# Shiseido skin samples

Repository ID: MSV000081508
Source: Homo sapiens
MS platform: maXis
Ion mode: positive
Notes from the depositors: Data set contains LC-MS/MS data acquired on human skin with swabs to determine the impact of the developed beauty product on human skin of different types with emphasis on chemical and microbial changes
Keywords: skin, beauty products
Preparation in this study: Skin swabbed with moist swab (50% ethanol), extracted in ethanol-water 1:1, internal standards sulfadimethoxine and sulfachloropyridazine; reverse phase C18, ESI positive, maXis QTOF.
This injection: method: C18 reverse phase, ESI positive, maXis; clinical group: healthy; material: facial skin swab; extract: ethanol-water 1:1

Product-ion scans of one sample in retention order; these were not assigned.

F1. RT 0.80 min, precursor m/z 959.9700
553.2404;9
565.9580;12
750.7198;7
826.9092;10
827.8179;10
891.1242;11
897.6212;8
902.0057;12
957.9979;12
959.9722;100

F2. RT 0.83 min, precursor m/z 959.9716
554.7533;6
787.0137;11
791.7836;5
809.7291;5
821.1180;10
860.1647;7
862.7682;9
949.9991;11
958.0166;8
959.9734;100

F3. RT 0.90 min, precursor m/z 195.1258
116.0014;33
133.0749;19
133.1219;17
140.9583;28
148.9771;21
151.0990;20
158.9719;19
173.9960;17
174.9992;27
176.9804;100

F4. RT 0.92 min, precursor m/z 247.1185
167.8015;3
177.0139;9
193.0515;6
205.0000;2
212.1466;5
213.9344;9
227.9612;11
247.1146;100

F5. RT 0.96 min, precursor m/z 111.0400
79.0178;38
80.0185;20
87.0039;28
88.0224;64
91.0267;27
95.0554;31
97.0300;100
100.0350;31

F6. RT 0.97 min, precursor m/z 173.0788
106.9615;26
115.0039;15
160.0858;40
163.9548;3
173.0752;100

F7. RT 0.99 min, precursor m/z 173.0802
146.0324;14
151.1372;5
155.1132;27
156.9623;19
157.0462;10
173.0794;100

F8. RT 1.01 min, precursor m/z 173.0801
158.1144;12
162.0142;8
173.0794;100

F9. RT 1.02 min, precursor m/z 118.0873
116.9620;14
118.0853;100

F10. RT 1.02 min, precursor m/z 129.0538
103.5296;47
114.0006;32
118.3888;8
125.5526;37
129.0517;100

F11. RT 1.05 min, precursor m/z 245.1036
159.9997;86
175.0014;95
181.0125;91
191.0275;100
198.9577;92
202.9772;25
209.9131;22

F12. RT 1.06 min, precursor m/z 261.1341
211.9568;19
261.1350;100

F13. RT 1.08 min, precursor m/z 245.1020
172.8720;16
203.9902;11
237.2146;4
245.0987;100

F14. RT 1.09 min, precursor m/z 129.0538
83.0845;15
111.9641;16
117.0435;17
129.0529;100

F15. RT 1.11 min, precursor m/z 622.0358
165.9350;76
225.9265;87
248.9137;79
286.9309;82
325.3532;89
386.9594;92
405.2901;84
414.9606;72
532.5735;96
553.7849;100

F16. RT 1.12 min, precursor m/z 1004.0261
157.0848;8
283.9895;8
551.8846;9
677.9742;15
830.2300;19
864.7077;8
943.9930;100
944.1061;10
944.9902;28
946.0031;10

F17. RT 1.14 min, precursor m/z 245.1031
141.0007;26
219.0793;21
222.0526;23
245.1002;100

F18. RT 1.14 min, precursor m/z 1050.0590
126.0527;10
129.0529;100
130.0596;10
751.1591;12
790.9955;6
829.6288;8
870.6284;9
966.5743;6
1005.9456;13
1047.9406;8

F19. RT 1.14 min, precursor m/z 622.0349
246.9251;15
267.9465;12
290.0081;13
334.7964;16
428.8555;11
465.8756;17
483.2734;13
517.7318;11
540.0089;20
622.0359;100

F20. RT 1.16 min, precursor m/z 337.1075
225.8905;12
289.1879;26
320.9677;9
329.2015;13
330.9449;17
335.1561;13
337.1028;100

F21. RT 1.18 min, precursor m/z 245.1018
133.0181;22
135.1198;21
168.1090;13
202.0071;14
216.9384;13
245.1022;100

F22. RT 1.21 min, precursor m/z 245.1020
116.0028;7
211.1380;7
229.0670;4
245.1013;100

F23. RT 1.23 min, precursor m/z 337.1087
99.0785;18
101.0542;5
151.0993;11
255.1403;14
274.8994;14
299.9020;17
308.9041;3
319.2834;8
324.8962;6
337.1047;100

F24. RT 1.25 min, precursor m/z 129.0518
98.0325;49
112.9494;41
113.0577;35
129.0503;100

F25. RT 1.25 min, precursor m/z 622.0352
186.9639;14
272.9339;10
410.8575;11
412.8403;13
433.8488;14
458.3557;9
533.7776;11
540.0033;25
577.1956;10
622.0340;100

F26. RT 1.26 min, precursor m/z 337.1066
99.1139;16
236.9227;18
253.8962;17
288.9828;14
289.9662;11
315.1782;20
318.2005;12
320.9318;14
335.2451;12
337.1034;100

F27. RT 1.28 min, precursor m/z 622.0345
247.9388;14
268.9197;15
289.9441;14
310.0260;11
352.9317;11
388.3185;11
418.7734;12
444.8095;11
450.8306;15
622.0327;100

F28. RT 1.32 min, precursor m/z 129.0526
129.0524;100

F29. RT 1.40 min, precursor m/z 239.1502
89.0624;36
133.0842;64
151.0974;20
155.9662;16
193.0650;25
196.9561;21
221.1054;22
222.8988;17
223.1150;24
239.1530;100

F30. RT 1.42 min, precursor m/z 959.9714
602.9175;12
645.3707;16
654.8926;8
658.8182;13
830.2827;13
844.6661;10
871.9874;9
953.0601;13
957.9769;10
959.9720;100

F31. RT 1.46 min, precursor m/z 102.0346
79.0193;44
84.9557;31
88.0220;100
97.0292;27

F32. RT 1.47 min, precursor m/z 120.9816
84.9599;100
85.0080;5
102.9713;38
105.0013;8
120.9814;59

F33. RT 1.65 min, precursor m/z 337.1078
95.0876;12
221.1255;15
239.2394;16
252.9980;22
259.8950;16
278.9172;15
292.9034;16
308.1496;8
316.0827;20
337.1085;100

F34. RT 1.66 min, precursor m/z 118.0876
118.0464;27
118.0856;100

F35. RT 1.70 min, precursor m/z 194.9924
89.0580;13
140.9573;18
167.0358;11
167.0901;10
176.9825;17
178.0514;17
187.1253;18
194.9928;100

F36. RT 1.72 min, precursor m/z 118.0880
101.0233;7
118.0882;100

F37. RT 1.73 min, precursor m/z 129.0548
114.0445;100

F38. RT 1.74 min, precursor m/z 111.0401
74.9734;11
75.9450;65
79.0169;58
88.0244;100
97.0302;37
109.0365;59

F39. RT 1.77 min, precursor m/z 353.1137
145.0218;12
201.0411;11
214.9054;15
233.8999;11
242.8533;11
254.8835;14
289.8863;11
307.1061;100
308.1086;31
329.8978;13

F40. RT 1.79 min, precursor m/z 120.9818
84.9610;100
102.0110;19
102.9688;31
103.1429;6
120.9815;35

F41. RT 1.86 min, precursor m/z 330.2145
98.9861;27
149.0580;28
208.1245;20
248.1181;25
251.9175;36
285.1772;22
299.8922;27
308.9180;23
312.9317;35
313.1857;100

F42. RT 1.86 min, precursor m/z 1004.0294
157.0846;15
467.7869;9
548.0279;12
657.9620;10
677.9684;16
756.6567;11
773.6899;6
916.5956;11
943.9899;100
944.9897;34

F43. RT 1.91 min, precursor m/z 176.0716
88.9540;11
100.9930;10
125.0035;17
132.0424;37
140.9593;24
142.9830;18
154.0552;14
156.9753;23
158.9725;10
176.0688;100

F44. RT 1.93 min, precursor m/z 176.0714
119.0352;10
132.0408;5
136.1139;5
138.9615;7
141.0026;5
141.0510;13
154.0574;20
158.0022;7
158.0525;6
176.0701;100

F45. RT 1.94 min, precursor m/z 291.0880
101.0559;15
123.0463;35
139.0405;100
147.0418;22
169.0494;15
207.0751;26
248.0122;12
255.1600;19
260.9182;12
291.0911;66

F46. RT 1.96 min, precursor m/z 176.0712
78.9989;5
119.0336;9
125.0001;11
128.9580;7
132.0457;6
154.0565;39
158.0009;7
158.9712;6
163.0249;5
176.0700;100

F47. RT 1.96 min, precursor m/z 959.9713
436.3607;13
501.4120;7
522.6567;6
703.7672;14
714.6873;8
737.6813;8
802.1941;8
843.9453;7
895.6208;7
959.9686;100

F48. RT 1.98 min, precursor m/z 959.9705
291.0944;7
440.0186;7
451.4806;13
451.5142;15
539.1440;11
677.9772;8
742.7477;10
792.3093;9
908.1708;9
959.9648;100

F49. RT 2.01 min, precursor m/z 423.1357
123.0465;13
139.0405;31
139.0924;16
167.1697;15
177.0607;12
291.0417;12
291.0856;100
337.1212;13
377.0903;13
391.8507;12

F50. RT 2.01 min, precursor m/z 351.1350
97.1001;38
101.0624;28
157.1204;34
237.0689;28
263.0820;43
269.0958;38
275.1460;26
330.8785;28
333.0677;25
351.1370;100

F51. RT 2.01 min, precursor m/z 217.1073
134.9404;14
141.9873;12
156.9668;8
158.0867;8
174.0809;9
174.9904;12
193.0673;8
194.9924;8
204.0587;8
217.1039;100

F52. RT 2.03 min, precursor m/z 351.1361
196.0208;18
221.0591;12
232.9362;13
242.0306;17
275.3426;12
309.1179;11
309.2761;14
322.8522;13
349.1810;13
351.1373;100

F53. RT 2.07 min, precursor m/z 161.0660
84.9584;2
117.0389;5
125.9832;2
126.0439;13
135.0507;5
139.0506;18
143.9960;5
145.0186;3
148.0557;5
161.0648;100

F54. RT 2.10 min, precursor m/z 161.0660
117.0373;11
126.0438;7
130.0409;5
137.0132;4
139.0515;45
143.9951;8
145.0197;5
148.0572;5
149.0607;5
161.0638;100

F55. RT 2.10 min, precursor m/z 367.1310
189.0444;5
207.0566;5
233.0674;10
251.0796;6
277.0956;17
278.1004;4
295.1099;3
321.1222;100
322.1285;12
323.1245;3

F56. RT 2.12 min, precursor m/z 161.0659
113.0404;2
117.0407;5
118.0105;2
126.0451;9
135.0438;2
137.0141;2
139.0514;23
144.0006;3
145.0179;2
161.0647;100

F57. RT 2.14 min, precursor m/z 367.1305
189.0440;5
207.0563;8
233.0706;11
251.0826;10
277.0992;10
278.0981;4
295.1124;2
321.1233;100
322.1276;14
323.1393;3

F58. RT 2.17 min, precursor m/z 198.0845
134.9397;1
145.0159;8
145.0493;4
154.0570;7
156.9719;1
160.9727;2
176.0702;14
177.0435;1
178.9802;1
198.0842;100

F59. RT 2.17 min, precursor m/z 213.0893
126.0966;10
160.0579;100
172.9429;7
182.0696;23
191.0751;12
194.9177;7
194.9558;10
213.0856;40

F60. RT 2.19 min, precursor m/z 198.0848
104.0308;3
123.0354;3
145.0190;3
154.0575;7
167.0667;4
173.9961;2
176.0693;20
185.1852;2
193.0323;2
198.0836;100

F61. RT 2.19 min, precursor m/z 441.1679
189.0461;3
207.0500;2
219.0545;4
237.0664;3
263.0799;11
289.1130;3
307.1066;6
351.1342;12
395.1584;100
396.1642;17

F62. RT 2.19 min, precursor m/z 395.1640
117.0919;10
189.0330;10
219.0608;9
222.0305;9
251.0621;11
351.1406;13
353.9534;10
358.3627;12
393.1668;9
395.1659;100

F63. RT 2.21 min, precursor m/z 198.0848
145.0237;3
145.0502;2
154.0574;15
163.0273;2
174.9735;2
175.0301;2
176.0689;15
189.0429;4
193.0401;3
198.0838;100

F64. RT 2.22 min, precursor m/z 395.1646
261.8758;7
263.0848;11
315.8549;8
347.1773;8
351.1317;25
351.8589;8
354.8823;9
383.2140;10
393.1767;11
395.1619;100

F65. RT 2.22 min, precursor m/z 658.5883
173.0079;10
198.0831;100
351.0525;10
371.0229;10
393.8357;16
397.9541;9
472.8945;9
490.7653;10
524.8048;12
613.8278;10

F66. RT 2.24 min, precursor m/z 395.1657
234.0667;9
242.1241;11
263.0808;9
279.0764;13
320.8782;16
343.0259;17
347.1854;9
379.0248;9
387.4381;9
395.1618;100

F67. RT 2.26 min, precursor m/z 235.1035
97.9690;8
123.1153;7
160.0533;7
167.0663;11
170.9903;9
182.0701;20
204.0840;14
213.0881;34
225.0686;11
235.1012;100

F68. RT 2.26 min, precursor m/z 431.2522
101.0583;44
107.0704;41
133.0886;100
134.0895;39
145.0870;98
163.0993;49
309.8094;45
326.2032;34
395.1566;59
414.8970;42

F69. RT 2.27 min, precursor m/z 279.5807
84.9566;14
167.0736;14
185.0752;24
219.0578;14
233.9412;23
259.0644;100
268.0753;17
268.2396;15
269.0779;18
277.0749;49

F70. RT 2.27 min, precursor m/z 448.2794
145.0838;20
151.0956;18
271.9151;17
342.8913;19
379.1950;50
387.1544;15
401.1730;31
402.8676;22
431.2441;100
432.2579;28

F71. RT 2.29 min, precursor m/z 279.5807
179.0291;29
202.9342;38
210.0367;26
222.0995;29
252.0526;31
259.0714;100
267.9773;28
268.0731;36
268.9668;30
277.0706;54

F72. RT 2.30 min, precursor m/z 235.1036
145.0158;14
160.0596;14
167.0622;23
182.0705;18
191.0833;16
204.0793;19
216.9369;18
217.1069;14
219.0620;18
235.1010;100

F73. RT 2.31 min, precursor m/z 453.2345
206.9419;7
220.1343;6
221.9689;8
277.0999;8
280.9285;6
295.1072;7
310.0258;7
365.1484;36
366.1567;11
453.2306;100

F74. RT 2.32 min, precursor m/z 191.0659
134.9733;18
138.0318;13
140.0709;11
160.0503;18
160.9908;10
174.9559;13
179.0004;25
187.0066;5
191.0627;100

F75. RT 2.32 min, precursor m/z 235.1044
101.0609;18
151.0264;18
157.0414;18
167.0696;27
183.0776;50
191.0846;24
194.9432;22
207.0529;26
213.0899;23
235.1018;100

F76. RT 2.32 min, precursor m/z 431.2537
129.0267;67
133.0838;78
219.1160;77
263.1467;75
269.1588;90
290.9377;72
387.8561;100
388.8899;68
398.8607;76
406.9275;85

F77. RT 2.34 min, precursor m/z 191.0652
84.9578;79
115.9999;35
118.9474;100
145.0867;59
150.9707;50
162.0059;82
165.1111;43
171.9644;68
174.9847;58

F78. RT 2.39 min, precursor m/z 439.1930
233.0647;67
252.8545;100
263.0758;59
275.1199;92
332.2200;66
348.8890;91
354.9807;69
362.9187;77
372.2202;64
422.8607;97

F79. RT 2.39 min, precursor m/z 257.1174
145.0178;7
164.9817;6
167.0641;8
176.0739;10
177.1153;7
204.0821;8
226.0952;8
234.0958;6
235.1027;16
257.1150;100

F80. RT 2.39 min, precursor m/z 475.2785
101.0678;9
175.0860;11
207.1186;9
408.8743;10
431.2737;9
436.2394;9
439.1490;11
439.1826;10
442.2321;9
475.2751;100

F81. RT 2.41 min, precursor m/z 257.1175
145.0484;10
160.0602;9
167.0602;13
176.0671;10
198.0890;10
204.0858;18
235.1079;17
238.0580;9
239.1470;28
257.1169;100

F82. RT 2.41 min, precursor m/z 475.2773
101.0599;20
133.0866;41
177.1169;12
189.1149;12
207.1223;15
256.0327;11
325.1885;17
430.2604;11
473.2280;12
475.2773;100

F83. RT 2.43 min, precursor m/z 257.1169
85.0993;6
137.0614;6
158.1180;7
160.0602;27
182.0691;11
204.0869;6
234.9920;6
239.1528;12
246.1607;9
257.1144;100

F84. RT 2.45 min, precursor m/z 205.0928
139.0519;1
145.0201;1
152.0611;1
161.0656;13
162.0673;1
174.0744;2
183.0785;22
184.0784;1
189.0447;4
205.0918;100

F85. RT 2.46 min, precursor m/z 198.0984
123.0273;55
146.0247;32
165.0524;43
175.0920;40
176.0842;44
177.1131;32
178.9854;51
193.0666;66
194.9936;43
198.1002;100

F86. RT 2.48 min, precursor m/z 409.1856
155.0717;1
202.9559;1
233.0707;1
280.9817;1
295.8253;1
353.8851;1
382.8791;1
390.8813;1
407.1848;2
409.1836;100

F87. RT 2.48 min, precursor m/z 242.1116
173.0325;2
176.0657;3
189.0450;5
189.0782;4
198.0815;5
199.0853;2
207.2059;2
219.0489;4
220.0953;15
242.1103;100

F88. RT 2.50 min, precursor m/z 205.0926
161.0650;5
164.9936;4
170.9587;3
178.1428;5
183.0736;24
188.9895;4
189.0448;3
191.0424;5
195.0424;4
205.0920;100

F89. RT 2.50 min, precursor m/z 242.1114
145.0176;4
154.0571;3
167.0646;4
176.0724;7
189.0815;8
198.0843;8
214.9185;4
220.0976;25
233.0704;3
242.1100;100

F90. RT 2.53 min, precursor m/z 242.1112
167.0607;15
171.1285;8
174.0707;14
176.0722;11
179.0042;8
189.0763;30
193.0402;9
220.0958;25
239.9371;8
242.1096;100

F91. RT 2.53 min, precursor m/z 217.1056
93.0702;9
156.9579;7
174.9700;7
185.0793;9
192.9858;15
195.9444;4
217.1056;100

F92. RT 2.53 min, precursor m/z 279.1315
167.0604;36
176.0718;26
182.0719;100
204.0858;75
219.0599;18
233.0725;19
243.2133;27
251.0782;32
261.1005;18
272.1329;27

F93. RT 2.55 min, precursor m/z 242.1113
109.0294;20
143.1112;15
152.0589;36
161.0628;16
167.0658;51
192.9548;14
198.0850;15
199.9284;22
223.0525;15
242.1085;100

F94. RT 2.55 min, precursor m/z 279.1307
123.0421;15
189.0768;12
191.0634;13
197.9184;13
204.0875;24
211.0937;13
226.0921;14
263.0783;16
269.9215;27
279.1282;100

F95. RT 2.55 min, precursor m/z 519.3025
87.0430;31
186.1406;25
295.9488;26
342.2462;27
351.1962;25
393.0609;25
395.4837;24
498.4863;38
507.5023;48
519.3077;100

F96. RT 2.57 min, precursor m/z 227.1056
139.0525;1
161.0650;6
174.0713;1
181.0380;1
183.0772;6
189.0423;3
196.0879;1
205.0921;23
207.0546;3
227.1045;100

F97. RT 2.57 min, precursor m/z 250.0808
107.0477;22
115.0429;6
119.0191;6
158.9944;6
184.0612;9
193.0585;16
201.0075;9
238.0289;7
239.0571;8
250.0773;100

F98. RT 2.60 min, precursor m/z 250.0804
87.0449;13
107.0498;27
112.9919;13
116.9966;11
183.9785;18
219.0176;14
220.1120;17
231.0431;17
234.1787;13
250.0791;100

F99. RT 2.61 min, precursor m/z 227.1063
152.0627;4
161.0665;9
163.0310;2
174.0694;2
183.0816;7
189.0441;2
205.0940;13
207.0569;3
209.0352;2
227.1042;100

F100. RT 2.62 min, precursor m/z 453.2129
99.9889;5
117.9961;6
309.9038;6
314.8755;6
339.0742;5
401.8540;5
412.1329;8
433.9000;6
451.2138;11
453.2076;100

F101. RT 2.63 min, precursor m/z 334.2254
125.1003;4
171.1043;3
215.1286;100
216.1298;10
334.2242;90

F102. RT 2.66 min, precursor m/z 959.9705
221.0425;9
368.0257;10
368.9724;9
676.7375;9
768.6171;9
776.1823;10
810.2794;11
897.2337;12
918.8157;10
959.9707;100

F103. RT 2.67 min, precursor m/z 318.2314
113.0617;19
153.1272;19
179.0886;19
185.0449;22
199.1336;100
241.9384;18
245.9173;26
250.9682;23
263.9525;18
297.1262;28

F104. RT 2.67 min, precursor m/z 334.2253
89.0637;36
101.0578;36
199.1343;33
203.8085;25
215.1210;29
259.0270;29
277.1191;27
295.9157;36
316.0450;26
334.2238;100

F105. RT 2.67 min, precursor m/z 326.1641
133.0815;16
175.0383;86
178.0634;19
217.0462;13
227.1350;16
241.9328;16
273.0816;19
308.9025;17
309.9244;15
326.1620;100

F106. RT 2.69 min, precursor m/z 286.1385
156.0263;4
201.1090;4
209.1344;4
220.0928;4
234.1137;4
242.1093;10
243.1263;6
264.1212;15
267.0085;6
286.1387;100

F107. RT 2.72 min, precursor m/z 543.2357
182.0925;7
207.0517;11
233.0801;11
277.0961;17
346.8688;7
386.4778;7
395.4861;6
497.2254;100
498.2303;27
518.9993;6

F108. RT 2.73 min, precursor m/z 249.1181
155.0053;5
161.0974;6
165.1157;7
187.0782;16
189.0926;10
205.0922;6
207.0517;6
227.1049;13
237.1206;6
249.1152;100

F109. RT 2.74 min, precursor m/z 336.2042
190.1151;23
199.1320;20
206.0611;26
209.0596;21
215.0613;22
215.1282;100
305.1068;35
314.1837;25
334.2357;20
336.2047;65

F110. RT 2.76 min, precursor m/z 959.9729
244.1074;17
383.1955;18
523.0531;15
701.6853;16
735.5048;14
751.8265;17
769.1613;16
902.0092;16
957.9841;15
959.9658;100

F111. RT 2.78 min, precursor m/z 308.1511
189.0454;23
211.0878;15
219.0656;19
240.0858;16
263.0836;21
274.1476;16
282.9254;19
286.1351;36
287.1386;19
308.1475;100

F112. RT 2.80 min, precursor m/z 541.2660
217.9100;1
305.1609;2
320.0805;1
334.8723;2
343.1110;2
461.1565;2
488.3564;2
507.5016;2
539.2647;10
541.2629;100

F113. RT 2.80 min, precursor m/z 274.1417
89.0618;12
116.0357;9
121.0111;7
193.0685;11
198.0993;9
224.0968;7
227.1215;7
238.0679;12
272.1303;21
274.1388;100

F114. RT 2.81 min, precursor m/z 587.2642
233.0694;19
235.0674;9
251.0793;12
277.0959;11
373.9426;7
432.1228;9
497.2274;13
541.2523;100
542.2579;20
543.2545;7

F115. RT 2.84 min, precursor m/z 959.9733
322.8722;19
425.0240;28
481.9068;20
499.0839;19
555.2993;20
635.5528;31
780.9823;29
847.0104;21
903.5889;20
959.9691;100

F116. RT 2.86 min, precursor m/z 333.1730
204.0954;35
211.0721;25
216.1263;20
273.0267;25
279.0886;19
294.9128;38
302.9128;35
323.1884;28
328.9297;28
333.1687;100

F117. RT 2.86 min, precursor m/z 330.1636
185.0539;6
189.0456;8
220.0811;6
240.0541;7
269.0824;6
270.9127;6
279.0937;8
293.1339;7
311.1322;8
330.1607;100

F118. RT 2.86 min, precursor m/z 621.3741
133.0876;73
177.1114;82
268.9277;22
283.1728;20
288.0612;21
393.3166;21
457.1587;24
570.3126;23
619.2109;26
621.3681;100
